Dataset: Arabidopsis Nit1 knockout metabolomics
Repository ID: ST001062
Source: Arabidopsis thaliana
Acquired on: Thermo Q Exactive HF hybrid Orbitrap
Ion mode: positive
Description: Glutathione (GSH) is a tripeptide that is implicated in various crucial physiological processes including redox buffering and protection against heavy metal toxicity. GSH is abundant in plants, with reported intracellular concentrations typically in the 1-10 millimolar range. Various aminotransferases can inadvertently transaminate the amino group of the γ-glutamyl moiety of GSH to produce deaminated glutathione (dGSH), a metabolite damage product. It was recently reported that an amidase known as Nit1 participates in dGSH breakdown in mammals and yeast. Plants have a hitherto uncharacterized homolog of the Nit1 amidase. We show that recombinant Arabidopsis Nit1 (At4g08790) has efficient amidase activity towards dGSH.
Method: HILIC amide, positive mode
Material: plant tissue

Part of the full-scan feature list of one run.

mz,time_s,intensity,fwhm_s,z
100.0759,222,6.6e6,5,-
151.0756,223,8.7e6,6,1
212.1033,223,7.7e6,14,-
355.1030,223,6.4e6,11,1
109.0650,223,5.5e6,8,1
193.0499,223,4.4e6,12,1
425.1578,223,4.3e6,13,1
427.1736,223,3.2e6,13,1
369.1186,223,2.7e6,18,-
420.2235,223,2.3e6,8,-
195.0768,223,1.8e6,14,1
116.0708,223,1.4e6,15,-
176.0920,223,1.3e6,6,-
139.9149,223,6.8e6,8,-
348.1659,223,1.2e6,11,-
318.3008,224,1.8e6,3,1
362.1816,224,1.6e6,7,-
158.0814,224,1.0e6,8,-
100.0759,225,6.5e6,2,-
118.0653,225,2.3e6,8,-
170.1403,225,1.3e6,3,-
139.9149,226,8.6e6,8,-
240.8665,226,5.0e6,20,-
84.0446,226,3.2e6,4,-
120.0446,226,3.1e6,8,1
341.8183,226,3.1e6,13,-
160.0606,226,3.0e6,9,1
282.0977,226,2.8e6,11,1
199.0968,226,2.5e6,10,-
123.1170,226,2.3e6,13,-
114.0552,226,2.0e6,8,-
233.0595,226,1.4e6,7,-
442.7699,226,1.4e6,13,-
141.9130,226,1.4e6,13,-
399.1059,226,1.4e6,7,1
181.0862,226,1.4e6,7,-
111.0919,226,1.3e6,7,-
296.1345,226,1.1e6,19,-
338.0641,226,1.1e6,5,-
133.0649,229,1.2e6,8,1
242.8648,229,1.0e6,19,-
282.0613,231,4.9e6,5,1
431.2394,231,1.5e6,15,1
280.0455,231,1.5e6,5,-
298.0562,231,1.2e6,8,1
84.0445,232,3.0e6,4,-
320.1344,233,3.9e6,13,1
282.1551,233,2.8e6,14,1
353.1923,233,2.2e6,16,-
369.1913,233,2.2e6,10,1
147.0652,233,2.1e6,30,-
85.0649,233,2.1e6,14,-
141.0548,233,1.9e6,13,-
341.0639,233,1.2e6,8,1
139.9149,234,6.1e6,3,-
247.0582,234,2.3e6,4,1
202.1263,237,2.2e6,48,-
97.0286,237,3.8e6,4,1
333.1185,237,3.6e6,9,1
125.0711,237,1.8e6,9,-
381.0952,237,1.6e6,6,1
184.0607,237,1.6e6,9,1
155.0704,237,1.0e6,7,-
145.0497,238,6.6e6,7,-
85.0286,238,6.4e6,7,1
209.1023,238,4.7e6,7,-
163.0604,238,3.8e6,7,-
170.0576,238,3.7e6,6,-
84.0446,238,3.4e6,6,-
127.0391,238,3.4e6,7,-
140.0470,238,3.1e6,9,1
118.0653,238,2.9e6,9,-
139.0391,238,2.2e6,7,-
231.0843,238,2.0e6,4,-
112.0395,238,1.9e6,5,-
109.0286,238,1.4e6,8,-
254.1026,238,1.4e6,3,-
111.0442,238,1.3e6,9,-
192.0657,238,1.1e6,16,-
137.0599,238,1.1e6,7,-
104.1071,238,1.0e6,2,-
137.0809,238,1.7e6,1,-
365.1212,239,3.6e6,3,1
180.0869,239,4.3e6,6,-
142.0977,239,2.5e6,2,-
103.0544,240,5.5e6,2,1
211.1332,240,4.4e6,1,-
84.0445,240,3.6e6,2,1
118.0653,240,3.2e6,3,-
213.1488,240,3.2e6,1,-
83.0493,240,2.3e6,2,-
125.0711,240,2.0e6,2,-
229.1437,240,1.7e6,1,-
135.1169,240,1.3e6,2,-
328.1429,240,6.7e6,1,-
150.0763,240,5.3e6,3,1
213.0873,240,3.0e6,4,-
119.0705,240,2.5e6,2,-
138.0187,240,2.3e6,1,-
579.5353,240,2.1e6,2,-
573.4887,240,1.9e6,2,-
109.1014,240,1.9e6,3,-
760.5130,240,1.8e6,2,-
369.1186,240,1.6e6,2,1
113.0599,240,1.5e6,4,-
762.5278,240,1.4e6,2,-
223.0604,240,1.4e6,4,-
260.0770,240,1.4e6,10,-
549.4885,240,1.3e6,2,-
600.2296,240,1.2e6,3,1
98.0602,240,1.1e6,2,-
130.0652,240,1.1e6,2,-
227.1279,240,1.0e6,3,-
380.1921,241,7.5e6,19,1
406.2079,241,7.4e6,10,1
388.1968,241,1.9e6,3,1
312.1657,241,1.8e6,13,1
88.0759,241,3.7e6,42,-
118.0653,242,2.3e6,7,-
281.1409,243,2.4e6,7,1
323.1640,243,1.8e6,10,-
130.1592,243,1.6e6,4,-
143.0817,243,1.4e6,20,-
411.1632,245,1.1e6,8,1
100.0758,247,8.7e6,27,-
170.1178,247,5.9e6,19,1
102.1279,247,4.4e6,10,-
188.1284,247,3.0e6,40,-
61.0400,247,2.1e6,16,-
88.0759,248,3.6e6,5,-
385.1475,248,1.8e6,18,-
463.1718,248,1.1e6,6,-
118.0653,249,2.0e6,2,-
148.0606,250,5.1e6,8,1
135.1017,250,1.8e6,9,-
120.0657,250,1.1e6,11,-
310.1501,250,1.1e6,12,1
543.3149,250,1.0e6,12,-
118.0653,251,1.9e6,2,-
189.1277,251,5.0e6,7,1
144.9823,251,4.3e6,2,-
503.3222,251,2.5e6,10,-
105.0701,251,1.0e6,8,-
100.0759,254,9.2e6,29,-
207.1383,254,4.8e6,14,1
118.0653,254,2.0e6,2,-
270.1188,254,1.0e6,11,1
88.0759,254,3.6e6,3,-
146.0636,256,8.8e6,11,-
84.0446,256,2.3e6,5,-
151.0756,256,1.7e6,7,1
243.1231,256,1.5e6,4,1
418.2078,256,1.3e6,10,1
261.1338,256,1.0e6,4,1
170.1178,257,4.8e6,26,-
225.1125,257,1.5e6,5,1
144.9824,258,5.0e6,7,-
284.1133,258,2.1e6,8,1
319.1294,258,2.0e6,8,-
302.1239,258,1.8e6,19,-
316.0668,258,1.5e6,18,-
323.2586,258,1.4e6,12,1
131.0493,258,3.3e6,4,1
361.1694,258,2.6e6,8,1
118.0653,258,2.0e6,23,-
191.1029,258,1.7e6,7,1
102.1279,259,4.8e6,9,-
88.0759,259,3.6e6,5,-
103.0544,259,1.1e6,7,-
136.0620,259,2.8e6,2,-
163.0756,260,5.9e6,6,-
131.0493,260,3.2e6,3,-
369.1914,260,2.1e6,8,-
219.1019,260,1.6e6,9,1
339.1768,260,1.4e6,7,-
540.2449,260,4.0e6,8,-
291.1741,260,2.1e6,8,1
163.0755,261,4.6e6,2,-
104.1072,261,1.5e6,12,-
127.0392,262,2.2e6,12,1
161.0599,262,1.9e6,9,1
211.0969,262,1.4e6,8,1
541.2483,262,1.1e6,8,1
289.0923,262,5.8e6,10,1
144.9824,262,4.7e6,6,-
268.1396,262,4.2e6,8,1
409.1839,262,3.7e6,9,1
318.1552,262,2.6e6,11,-
321.1451,262,2.2e6,8,-
395.1319,262,1.8e6,10,1
84.0446,265,2.1e6,6,-
61.0400,265,1.9e6,5,-
227.0917,265,1.9e6,7,1
311.0742,265,1.0e6,5,1
146.0636,267,8.9e6,10,-
137.0653,267,3.8e6,8,-
538.2292,267,1.5e6,6,1
163.1331,267,3.0e6,29,-
84.0446,267,2.1e6,3,-
144.0657,267,2.0e6,2,-
137.0591,267,1.1e6,9,-
104.1073,268,2.1e6,3,-
257.1136,269,1.9e6,8,1
144.0658,270,6.0e6,5,1
126.0552,270,2.6e6,5,1
347.1684,270,1.5e6,9,1
492.1508,270,1.2e6,7,1
163.1331,272,3.0e6,3,1
343.1758,273,2.4e6,7,1
282.0977,273,1.5e6,9,1
326.1897,273,1.1e6,8,1
61.0400,273,1.7e6,2,-
84.0446,274,2.2e6,6,-
361.1975,275,7.0e6,9,1
325.1862,275,6.7e6,10,-
230.1391,275,5.8e6,19,1
186.1491,275,4.4e6,12,1
130.1592,275,3.7e6,37,1
87.0806,275,2.8e6,4,-
166.0726,275,2.3e6,8,1
199.1444,275,2.0e6,9,1
279.1079,275,1.9e6,7,1
117.0548,275,1.8e6,6,-
211.1332,275,1.4e6,7,-
280.1395,275,1.3e6,8,-
307.2637,275,1.3e6,5,1
92.0371,275,1.2e6,5,-
332.1379,275,1.2e6,5,1
221.1211,275,1.2e6,4,1
308.1322,275,1.0e6,4,1
150.0777,275,1.0e6,8,-
136.0620,277,3.5e6,2,-
162.0552,278,1.9e6,7,-
87.0806,278,3.3e6,5,1
181.0531,278,1.5e6,6,-
404.1921,279,7.0e6,6,1
289.1262,279,4.4e6,6,1
210.0612,279,3.9e6,3,1
303.1055,279,1.8e6,6,1
145.0497,279,1.6e6,7,-
85.0285,279,1.4e6,5,-
147.0766,279,1.2e6,9,-
180.0869,279,1.2e6,6,-
409.1475,279,1.2e6,6,1
101.0599,279,1.1e6,6,-
378.1765,279,1.9e6,13,1
225.1124,279,1.3e6,6,-
320.1345,279,1.1e6,9,-
171.1381,279,1.0e6,8,-
254.1237,280,5.9e6,9,1
84.0445,280,2.0e6,12,-
503.3222,280,1.8e6,5,1
191.1432,280,1.0e6,8,-
383.0769,280,1.1e6,4,-
278.1238,280,1.1e6,9,-
104.1071,281,6.1e6,5,-
540.2448,281,3.1e6,7,1
503.2435,281,2.1e6,2,1
99.0442,281,2.0e6,4,-
637.4106,281,1.5e6,2,1
138.1279,281,1.5e6,9,-
218.1034,281,1.4e6,8,-
219.1018,281,1.3e6,8,1
304.2062,281,1.2e6,6,-
478.1240,281,1.2e6,5,-
464.2800,282,6.1e6,5,1
116.0792,282,1.5e6,6,-
397.2016,282,1.0e6,3,-
117.0798,282,3.6e6,3,-
117.0764,282,1.1e6,4,-
118.0820,283,5.7e6,5,-
88.0758,283,3.6e6,4,-
99.0442,283,1.0e6,2,-
234.1601,283,1.0e6,4,-
121.0860,284,2.2e6,2,-
477.2754,284,1.9e6,6,1
494.2541,284,1.1e6,6,-
295.0849,284,1.0e6,5,-
399.2171,286,7.0e6,4,1
102.1279,286,6.9e6,4,-
124.0395,286,4.8e6,4,-
224.0920,286,2.6e6,8,-
343.2960,286,1.4e6,4,-
306.1010,286,1.1e6,10,1
142.0865,286,2.6e6,10,1
267.0980,286,1.9e6,5,-
383.1795,286,1.6e6,5,1
99.0442,286,1.3e6,4,-
60.0811,287,1.2e6,4,-
84.0446,288,2.0e6,25,-
200.0921,288,1.6e6,4,1
116.0708,288,1.1e6,48,-
130.0501,288,7.4e6,19,-
328.1971,288,3.4e6,8,1
570.2191,288,3.1e6,7,1
321.0950,288,2.3e6,7,-
366.2129,288,2.1e6,5,1
118.0653,288,1.9e6,2,-
479.1895,288,1.2e6,6,-
344.1920,288,1.1e6,8,1
376.1009,288,1.1e6,4,1
409.1476,291,5.4e6,4,1
373.1288,291,4.5e6,5,1
352.1608,291,3.6e6,7,1
425.1215,291,2.2e6,3,1
355.1181,291,1.5e6,5,1
163.1331,291,5.5e6,6,1
88.0759,291,3.5e6,8,-
433.1135,291,3.4e6,4,1
347.1682,291,2.8e6,5,1
191.1433,291,2.3e6,12,1
283.1392,291,2.1e6,8,-
118.0653,291,2.1e6,4,-
600.2296,291,1.9e6,6,1
350.1451,291,1.6e6,6,1
354.1764,291,1.5e6,6,-
171.0654,291,1.5e6,6,-
406.2441,291,1.3e6,12,1
155.0704,291,1.0e6,9,-
225.1124,291,1.0e6,5,-
325.1862,292,8.2e6,6,-
289.1262,292,2.9e6,6,1
176.1107,292,1.3e6,5,-
158.0272,293,5.8e6,8,-
216.0858,293,5.1e6,26,-
284.1708,294,7.6e6,7,1
267.1443,294,5.1e6,7,1
145.1225,294,2.8e6,6,1
326.1896,294,1.3e6,6,-
83.0857,294,1.1e6,6,-
222.0984,295,8.5e6,4,1
384.1515,295,5.5e6,4,1
326.1240,295,4.0e6,5,1
207.0656,295,2.1e6,7,1
207.1055,295,2.0e6,4,-
720.5549,295,2.0e6,10,1
146.0604,295,1.3e6,4,-
189.0947,295,1.3e6,4,-
124.1123,295,1.2e6,5,-
371.1455,296,4.7e6,5,1
192.0658,296,3.1e6,5,1
231.1343,296,2.0e6,5,1
156.1022,296,1.2e6,6,-
516.1808,296,1.2e6,5,1
102.1279,296,7.1e6,13,-
376.1009,297,1.1e6,4,1
141.0660,297,3.5e6,5,1
100.1123,297,2.8e6,3,1
503.3222,297,1.0e6,5,1
342.1765,297,1.0e6,5,-
135.1017,298,2.8e6,3,1
175.1484,298,2.0e6,11,1
135.1017,299,3.6e6,4,1
153.1276,299,3.4e6,7,1
297.1549,299,2.9e6,6,1
118.0653,299,2.3e6,20,-
177.0661,299,2.0e6,11,1
343.1756,299,1.3e6,8,1
117.0911,299,1.2e6,6,-
100.0758,300,7.9e6,4,-
102.1280,300,6.8e6,6,-
88.0759,300,3.7e6,11,-
400.2369,300,1.5e6,7,1
282.1552,300,1.2e6,8,-
138.1279,300,2.3e6,3,-
218.1035,300,1.6e6,3,-
478.1244,300,1.5e6,3,-
102.8207,300,1.0e6,5,-
112.0758,301,1.7e6,2,-
570.2189,302,2.4e6,6,-
108.1322,302,1.6e6,4,-
308.1322,302,1.3e6,10,-
373.1286,302,3.9e6,4,1
525.3637,302,1.2e6,6,1
355.1182,302,1.1e6,5,-
474.2340,303,5.1e6,4,1
358.0902,303,4.7e6,3,1
457.2072,303,2.1e6,4,1
377.1609,303,1.8e6,4,1
70.0653,303,5.0e6,3,-
661.2437,303,1.5e6,3,-
133.1014,303,1.1e6,6,-
300.1447,303,1.1e6,5,-
111.0918,304,1.2e6,48,-
124.0871,304,1.2e6,51,-
365.1924,304,8.4e6,10,1
639.2616,304,2.0e6,7,1
130.0653,305,6.0e6,2,-
175.1154,306,3.3e6,8,1
357.1740,306,1.3e6,8,1
496.1061,306,5.9e6,4,1
579.1716,306,4.4e6,4,1
513.1329,306,2.0e6,4,1
516.1804,306,1.1e6,5,1
140.0708,307,9.2e6,6,1
116.0708,307,7.8e6,2,1
206.0512,307,7.1e6,4,1
205.0434,307,4.5e6,4,-
479.0796,307,4.2e6,3,1
177.0484,307,2.7e6,3,-
